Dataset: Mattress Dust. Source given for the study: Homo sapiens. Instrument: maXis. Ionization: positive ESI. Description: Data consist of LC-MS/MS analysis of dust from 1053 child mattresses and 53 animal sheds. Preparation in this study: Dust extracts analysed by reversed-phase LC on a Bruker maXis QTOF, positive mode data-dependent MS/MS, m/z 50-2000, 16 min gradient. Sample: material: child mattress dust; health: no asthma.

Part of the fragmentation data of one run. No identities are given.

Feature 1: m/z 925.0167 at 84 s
strong (>30%): 922.008 923.011
medium (5-30%): 677.974
weak (<5%): 789.993

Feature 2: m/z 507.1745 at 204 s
strong (>30%): 273.064 291.074
medium (5-30%): 145.017 274.066 163.028 292.077
weak (<5%): 293.076 275.068 255.053

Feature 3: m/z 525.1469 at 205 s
strong (>30%): 291.036 293.032
medium (5-30%): 289.035 162.989 309.046 164.984 292.038 180.999 271.025 179.001 290.038
weak (<5%): 182.997 311.042 307.045

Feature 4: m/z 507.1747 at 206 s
strong (>30%): 273.064 291.075
medium (5-30%): 145.017 274.067 163.027 292.076
weak (<5%): 255.053 181.038

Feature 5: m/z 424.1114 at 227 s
strong (>30%): 251.079 145.017
medium (5-30%): 163.027 273.063 252.082 361.115 207.055 229.039 162.990 255.055 317.089 269.052 379.084 256.053

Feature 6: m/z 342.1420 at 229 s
strong (>30%): 173.081 155.070 217.107 181.060 111.045
medium (5-30%): 218.110 145.017 174.084 257.095 157.076 159.065 112.048 156.074 129.061

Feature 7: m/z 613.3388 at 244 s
strong (>30%): 613.340

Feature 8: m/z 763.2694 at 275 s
strong (>30%): 401.112 273.064
medium (5-30%): 402.115 291.074
weak (<5%): 403.115 274.067

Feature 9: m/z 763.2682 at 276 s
strong (>30%): 401.111
medium (5-30%): 402.114 273.062 291.076
weak (<5%): 403.115 400.195 274.063 275.068

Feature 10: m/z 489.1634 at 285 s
strong (>30%): 251.079 489.164 273.063 361.116
medium (5-30%): 145.016 163.027 255.052 291.074 252.082 274.067 317.090 362.119
weak (<5%): 181.039 292.081

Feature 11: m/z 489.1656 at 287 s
strong (>30%): 251.080 489.165 273.062 361.116
medium (5-30%): 145.017 163.027 252.083 291.074 255.052 317.089 274.068 362.120
weak (<5%): 229.038 207.053

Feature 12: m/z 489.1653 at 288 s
strong (>30%): 251.079 489.164 361.114 273.064
medium (5-30%): 291.073 252.084 145.017 163.027 362.120 274.064 255.052 317.091
weak (<5%): 207.052 299.079

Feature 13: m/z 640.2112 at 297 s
strong (>30%): 361.116 251.080
medium (5-30%): 471.152 362.117 273.062 255.056 317.091 291.072 252.082 640.208 577.213 363.118
weak (<5%): 207.050 273.025

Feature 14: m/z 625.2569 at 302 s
strong (>30%): 625.256
medium (5-30%): 519.198
weak (<5%): 345.144 303.097 537.200 520.196

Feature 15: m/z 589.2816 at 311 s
strong (>30%): 589.282
weak (<5%): 473.201

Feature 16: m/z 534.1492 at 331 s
strong (>30%): 534.148
medium (5-30%): 273.064 251.077 173.080 255.053 327.074 291.076 155.072 471.153 361.111 274.069 379.086 145.016 343.109

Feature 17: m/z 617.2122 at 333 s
strong (>30%): 617.211 489.163 251.079 361.115
medium (5-30%): 273.063 490.166 291.074 252.083 383.103 339.109 491.166
weak (<5%): 401.110 274.065 255.053

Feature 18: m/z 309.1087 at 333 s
strong (>30%): 181.062 145.017 163.027 273.063
medium (5-30%): 159.066 155.069 251.079 100.992 124.046 291.073 173.079 181.036 255.057 111.045

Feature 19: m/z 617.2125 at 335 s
strong (>30%): 617.211 489.163 251.080 273.064 361.116
medium (5-30%): 490.166 291.073 339.106 362.119 317.089 274.066 383.101
weak (<5%): 255.054 491.168

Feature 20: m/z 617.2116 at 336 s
strong (>30%): 617.211 489.162 251.079 273.063
medium (5-30%): 361.115 490.167 291.074 255.055 362.123 383.101 163.023
weak (<5%): 252.082 491.167 363.111

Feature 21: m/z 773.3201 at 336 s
strong (>30%): 773.320
medium (5-30%): 519.188 493.211
weak (<5%): 668.255 520.196 494.226 451.149

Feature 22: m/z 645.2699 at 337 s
strong (>30%): 645.267
medium (5-30%): 473.200 291.076 289.112 273.061 385.149 155.072 411.135 173.078 353.143 259.071 301.096 499.218
weak (<5%): 283.109

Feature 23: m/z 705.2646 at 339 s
strong (>30%): 705.263 361.117
medium (5-30%): 273.063 251.080 489.163 291.075 471.153
weak (<5%): 362.117 317.087 490.165 300.090 255.051 383.100 145.019

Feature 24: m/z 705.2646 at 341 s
strong (>30%): 705.264 361.116
medium (5-30%): 251.079 273.063 291.073 489.161 471.151 362.119
weak (<5%): 339.106 490.169 252.083 317.089 383.099 427.128

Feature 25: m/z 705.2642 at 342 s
strong (>30%): 705.265 361.114
medium (5-30%): 251.080 273.065 489.164 362.119 291.074 490.167 253.076 317.092 471.151 383.100 292.075
weak (<5%): 397.147

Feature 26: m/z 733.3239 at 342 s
strong (>30%): 733.320
medium (5-30%): 217.107 397.160 219.076 155.072 397.666 281.110 173.080 398.162 473.201 289.103 499.208 433.204 261.136

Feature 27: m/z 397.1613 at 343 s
strong (>30%): 251.078 273.063 155.070 145.017 291.075 397.162 361.116 163.027 181.062
medium (5-30%): 255.054 173.080 252.082 289.112 111.045

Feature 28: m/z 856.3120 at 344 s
strong (>30%): 361.117 251.079 471.152
medium (5-30%): 856.318 362.117 317.091 380.094 273.063 379.093 291.034 577.217 687.251 473.156
weak (<5%): 472.155

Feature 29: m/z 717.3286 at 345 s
strong (>30%): 717.329
weak (<5%): 571.270 473.198 501.227

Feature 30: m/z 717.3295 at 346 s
strong (>30%): 717.329

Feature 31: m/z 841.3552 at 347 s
strong (>30%): 841.359
medium (5-30%): 361.112
weak (<5%): 561.254 251.078

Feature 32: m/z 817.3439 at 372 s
strong (>30%): 817.346
weak (<5%): 689.301 601.241 690.310 473.194 173.077

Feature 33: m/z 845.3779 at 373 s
strong (>30%): 845.373
medium (5-30%): 449.163 332.107 385.142
weak (<5%): 289.043 833.312 268.081 321.104 377.093

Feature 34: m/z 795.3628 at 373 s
strong (>30%): 217.106 433.207 155.070 173.080 389.180
medium (5-30%): 649.304 605.279 434.209 390.182 218.109 650.306 561.255 345.152 261.133

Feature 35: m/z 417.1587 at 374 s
strong (>30%): 251.079 273.064 155.071 361.116 163.027 291.073 145.016
medium (5-30%): 111.044 101.060 173.080 289.113 181.061 236.080 255.051

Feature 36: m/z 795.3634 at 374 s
strong (>30%): 433.207 217.106 173.080 155.070 389.179
medium (5-30%): 649.308 434.208 605.278 218.111 561.251 111.043 345.152 390.183 261.132

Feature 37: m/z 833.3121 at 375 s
strong (>30%): 833.312
medium (5-30%): 705.266 489.162 361.115 251.080 273.066 706.257 291.074 599.202
weak (<5%): 490.170 240.230 401.111 617.199 383.090

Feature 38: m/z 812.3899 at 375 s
strong (>30%): 433.205 155.069 217.107 173.080 389.179 649.306
medium (5-30%): 261.131 434.206 705.260 345.156 561.253 562.267 605.271 323.170

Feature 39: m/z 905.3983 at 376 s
strong (>30%): 905.398
weak (<5%): 461.185 461.684 408.656 705.265 408.152 430.164 462.187 430.670 217.107 397.162 155.068 433.204

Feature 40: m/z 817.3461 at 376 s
strong (>30%): 817.344
weak (<5%): 365.270

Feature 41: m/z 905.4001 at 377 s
strong (>30%): 905.400
weak (<5%): 461.186 461.683 155.070 397.161 217.106 408.153 430.163 430.664 705.257 322.115 361.121 433.207

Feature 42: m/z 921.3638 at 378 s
strong (>30%): 921.361 361.119
medium (5-30%): 291.075 489.163 251.079 789.985 677.970 273.065 790.991 565.959 362.115 705.269 274.064 505.712

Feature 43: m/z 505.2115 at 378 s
strong (>30%): 251.079 155.070 505.209 273.064 361.116 173.079
medium (5-30%): 291.076 145.016 111.045 489.163 163.027 274.066 181.062 471.157

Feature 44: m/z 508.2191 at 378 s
strong (>30%): 508.220 155.070 251.079 273.064 505.714 505.209 173.080 361.114
medium (5-30%): 291.074 506.215 145.017 217.106 111.044 163.027

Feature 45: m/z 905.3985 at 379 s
strong (>30%): 905.398
weak (<5%): 505.212 433.210 461.187 217.109 461.700 505.708

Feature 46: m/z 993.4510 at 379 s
strong (>30%): 993.450
medium (5-30%): 505.209 505.719
weak (<5%): 155.070 537.216 506.214

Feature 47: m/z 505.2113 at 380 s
strong (>30%): 251.078 155.070 505.212 273.063 361.118
medium (5-30%): 291.072 489.166 173.079 181.064 145.015 163.026 217.107 111.046 255.055

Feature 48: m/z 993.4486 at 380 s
strong (>30%): 993.447
medium (5-30%): 505.210
weak (<5%): 505.706

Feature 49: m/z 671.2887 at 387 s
strong (>30%): 671.289
weak (<5%): 155.074

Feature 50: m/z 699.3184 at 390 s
strong (>30%): 699.319
weak (<5%): 155.072

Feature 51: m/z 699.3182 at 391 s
strong (>30%): 699.318

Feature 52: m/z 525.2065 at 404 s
strong (>30%): 251.079 155.071 361.116 273.064 322.116 173.080 111.045 291.073 489.159
medium (5-30%): 430.167 156.073 217.105 362.118 289.113

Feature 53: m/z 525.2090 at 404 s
strong (>30%): 251.079 155.070 361.116 273.065 173.081 489.163 291.073 111.045 322.115 430.166
medium (5-30%): 430.670 255.054 217.108 252.086

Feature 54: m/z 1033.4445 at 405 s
strong (>30%): 1033.447
medium (5-30%): 525.710 408.157 461.183 525.208 217.105 430.174 173.082 705.288 430.662 322.112 155.070 433.200 516.192

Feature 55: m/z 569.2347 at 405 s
strong (>30%): 155.070 361.118 251.080 173.080 430.166 273.064 489.163
medium (5-30%): 217.106 322.114 111.044 291.074 430.668 408.159 505.214

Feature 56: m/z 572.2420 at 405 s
strong (>30%): 572.240 155.070 251.079 361.115 173.081
medium (5-30%): 273.063 111.044 430.166 291.074 217.107 322.116 430.668 156.074 489.166

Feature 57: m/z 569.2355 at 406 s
strong (>30%): 155.070 251.079 361.116 273.063 173.081 430.168
medium (5-30%): 489.162 217.105 111.044 291.073 322.116 156.073 408.151 317.090

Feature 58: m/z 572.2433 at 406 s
strong (>30%): 572.244 155.070 251.079 273.062 173.080 361.117 111.045 217.107
medium (5-30%): 489.166 291.076 430.666 430.165 322.115 490.167

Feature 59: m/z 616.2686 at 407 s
strong (>30%): 616.270
medium (5-30%): 155.070 251.080 613.760 273.063 173.080 614.266 217.107 361.114 613.261
weak (<5%): 145.016 358.159 156.074 291.074

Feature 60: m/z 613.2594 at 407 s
strong (>30%): 613.260 155.070 251.080 361.118 273.066
medium (5-30%): 173.081 489.162 291.075 111.045 217.106 255.052 358.162 362.118 289.112

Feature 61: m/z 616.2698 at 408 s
strong (>30%): 616.269
medium (5-30%): 155.070 613.761 613.261 361.114 614.266 251.077 173.081 111.044 217.109 291.073 273.063 489.165 362.120

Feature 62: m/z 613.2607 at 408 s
strong (>30%): 613.261 155.070 173.082 361.117 251.081 273.064 217.105
medium (5-30%): 291.073 111.044 289.111 362.119 261.133 358.161 489.164

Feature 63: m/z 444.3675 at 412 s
strong (>30%): 307.260 444.366 325.271
medium (5-30%): 308.266 99.045 245.224 149.132 91.055 147.117 263.235 133.100 95.085 109.099 264.234

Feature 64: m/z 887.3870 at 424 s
strong (>30%): 887.388

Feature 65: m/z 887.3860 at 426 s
strong (>30%): 887.387

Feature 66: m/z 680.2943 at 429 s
strong (>30%): 680.293
medium (5-30%): 155.070 173.081 361.116 217.106
weak (<5%): 251.080 273.064 111.043 430.162 538.723 489.164 430.665 291.068 156.075

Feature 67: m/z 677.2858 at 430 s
strong (>30%): 155.070 173.080 217.106 251.081 361.115 430.163
medium (5-30%): 489.159 111.045 261.137 430.671 291.072 273.064 289.116 530.736

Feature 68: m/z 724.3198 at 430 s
strong (>30%): 724.320
medium (5-30%): 155.071 721.307 721.810
weak (<5%): 722.304 156.074 173.081 217.106 433.204 111.046 574.258 251.076 145.017 489.165

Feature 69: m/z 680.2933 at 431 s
strong (>30%): 680.293
medium (5-30%): 155.071 173.081 217.107 251.077 361.108 489.163
weak (<5%): 111.044 273.064 322.123

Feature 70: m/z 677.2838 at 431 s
strong (>30%): 155.071 173.080 217.106 361.115 430.163 111.046 489.165 251.079
medium (5-30%): 430.660 467.224 174.088 218.110 344.131 358.161

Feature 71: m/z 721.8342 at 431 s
strong (>30%): 155.069 173.080 217.107 552.747 433.210 111.046
medium (5-30%): 574.255 358.156 250.103 361.116 261.132 251.080 327.133 273.062

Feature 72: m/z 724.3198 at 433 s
strong (>30%): 724.319
medium (5-30%): 173.080 155.070 721.309 433.203 261.132

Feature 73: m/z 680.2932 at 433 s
strong (>30%): 680.292
medium (5-30%): 155.069 173.077 217.104
weak (<5%): 174.084

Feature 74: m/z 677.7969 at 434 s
strong (>30%): 173.079 155.069 217.102 361.114
medium (5-30%): 261.126

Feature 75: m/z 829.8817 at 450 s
strong (>30%): 155.070 433.207 173.080 217.104
medium (5-30%): 156.073 649.301 251.081 553.252 389.176 466.195 444.197

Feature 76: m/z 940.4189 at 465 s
strong (>30%): 940.422
medium (5-30%): 155.072 217.106 433.203 173.079 937.412 937.917 938.415 111.042
weak (<5%): 389.179 660.286 434.204 877.398 777.336

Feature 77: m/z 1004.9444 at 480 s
strong (>30%): 1004.949
medium (5-30%): 155.069 217.106 173.082 433.207 111.044 434.205 649.309 261.135 650.310 993.471 389.177
weak (<5%): 371.168

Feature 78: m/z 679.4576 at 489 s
strong (>30%): 679.458

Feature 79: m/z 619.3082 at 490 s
strong (>30%): 619.308
medium (5-30%): 499.359
weak (<5%): 617.344 500.358

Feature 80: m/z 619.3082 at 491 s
strong (>30%): 619.308
medium (5-30%): 499.358
weak (<5%): 500.366 617.374 239.080

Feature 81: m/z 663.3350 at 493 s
strong (>30%): 663.335
weak (<5%): 543.384 544.393 563.397

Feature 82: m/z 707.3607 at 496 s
strong (>30%): 707.360
medium (5-30%): 587.398 588.414
weak (<5%): 606.417 605.410 607.428 337.197

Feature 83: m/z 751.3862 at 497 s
strong (>30%): 751.385
medium (5-30%): 651.453
weak (<5%): 650.457 649.454

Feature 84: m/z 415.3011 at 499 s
strong (>30%): 415.302
medium (5-30%): 309.278 132.101 310.285

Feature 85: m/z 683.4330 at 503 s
strong (>30%): 683.431

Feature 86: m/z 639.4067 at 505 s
strong (>30%): 639.407

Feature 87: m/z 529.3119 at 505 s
strong (>30%): 529.313
weak (<5%): 177.112

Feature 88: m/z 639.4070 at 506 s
strong (>30%): 639.408
weak (<5%): 553.302

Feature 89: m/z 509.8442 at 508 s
strong (>30%): 507.327 508.331
medium (5-30%): 133.087
weak (<5%): 421.223 166.086 433.190 289.162

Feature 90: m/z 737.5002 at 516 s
strong (>30%): 737.501
weak (<5%): 383.179

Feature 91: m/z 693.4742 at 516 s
strong (>30%): 693.475
weak (<5%): 693.400
